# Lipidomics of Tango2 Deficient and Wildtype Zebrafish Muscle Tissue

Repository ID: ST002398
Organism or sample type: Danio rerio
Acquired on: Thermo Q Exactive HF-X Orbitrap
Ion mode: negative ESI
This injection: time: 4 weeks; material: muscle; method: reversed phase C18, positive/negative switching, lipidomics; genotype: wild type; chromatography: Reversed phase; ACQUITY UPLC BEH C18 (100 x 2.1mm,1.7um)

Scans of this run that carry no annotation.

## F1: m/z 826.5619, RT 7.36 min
ions = [(347.2598, 999), (281.2487, 585), (365.2714, 170), (78.9582, 80), (140.0115, 75), (60.9229, 63), (701.8900, 54), (61.9872, 54), (196.0388, 51), (60.9260, 38)]

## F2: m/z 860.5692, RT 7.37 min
ions = [(347.2597, 999), (281.2493, 672), (826.5581, 276), (365.2711, 219), (78.9580, 80), (140.0115, 58), (196.0368, 46), (478.2993, 38), (96.9688, 36), (525.2654, 29)]

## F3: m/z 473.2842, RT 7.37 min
ions = [(473.2834, 999), (162.8385, 115), (205.1597, 42), (164.8358, 40), (60.9266, 14), (457.2533, 13), (163.8391, 10), (432.9851, 7), (69.9387, 6), (368.4074, 6)]

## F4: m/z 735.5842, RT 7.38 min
ions = [(655.8396, 999), (227.1088, 919), (331.9258, 866), (432.5238, 761)]

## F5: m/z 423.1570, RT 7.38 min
ions = [(156.8944, 999), (423.1571, 771), (216.0181, 41), (216.0446, 21), (139.8912, 16), (402.9885, 11), (140.8993, 11)]

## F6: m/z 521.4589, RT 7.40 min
ions = [(521.4576, 999), (503.4463, 127), (216.8687, 69), (465.4301, 54), (479.4462, 42), (461.4378, 33), (72.0206, 33), (493.4657, 28), (216.8944, 27), (73.0283, 26)]

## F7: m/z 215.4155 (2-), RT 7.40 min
ions = [(182.8591, 999), (125.8724, 836), (194.9879, 259), (157.8624, 256), (166.9925, 131), (219.0847, 77), (128.9952, 67), (195.0072, 51), (159.0424, 49), (153.1275, 49)]

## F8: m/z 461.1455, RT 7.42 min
ions = [(429.1558, 999), (162.8929, 919), (217.2666, 164), (440.9949, 102), (420.9904, 68), (161.8930, 63), (429.0900, 54), (400.9871, 39), (113.0597, 26), (355.2758, 23)]

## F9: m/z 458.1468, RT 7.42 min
ions = [(426.1559, 999), (159.8933, 768), (216.2279, 225), (222.8501, 178), (129.8666, 103), (160.8424, 90), (216.2018, 90), (83.0491, 76), (158.8924, 75), (426.2180, 66)]

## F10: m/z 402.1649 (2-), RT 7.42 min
ions = [(402.1639, 999), (99.9249, 628), (118.8989, 622), (366.1871, 445), (135.9017, 358), (216.2086, 337), (116.9275, 129), (115.9196, 96), (119.9066, 92), (134.8938, 91)]

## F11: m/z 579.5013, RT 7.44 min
ions = [(579.5040, 999), (521.4578, 509), (367.0354, 354), (219.0203, 279), (561.4904, 187), (366.0403, 131), (535.5109, 130), (517.4996, 128), (559.0375, 111), (491.0412, 96)]

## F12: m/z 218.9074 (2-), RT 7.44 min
ions = [(160.8416, 999), (174.9899, 178), (178.9923, 98), (199.0000, 95), (198.9817, 59), (158.8924, 49), (175.0379, 44), (170.9873, 43), (201.8348, 42), (190.9923, 42)]
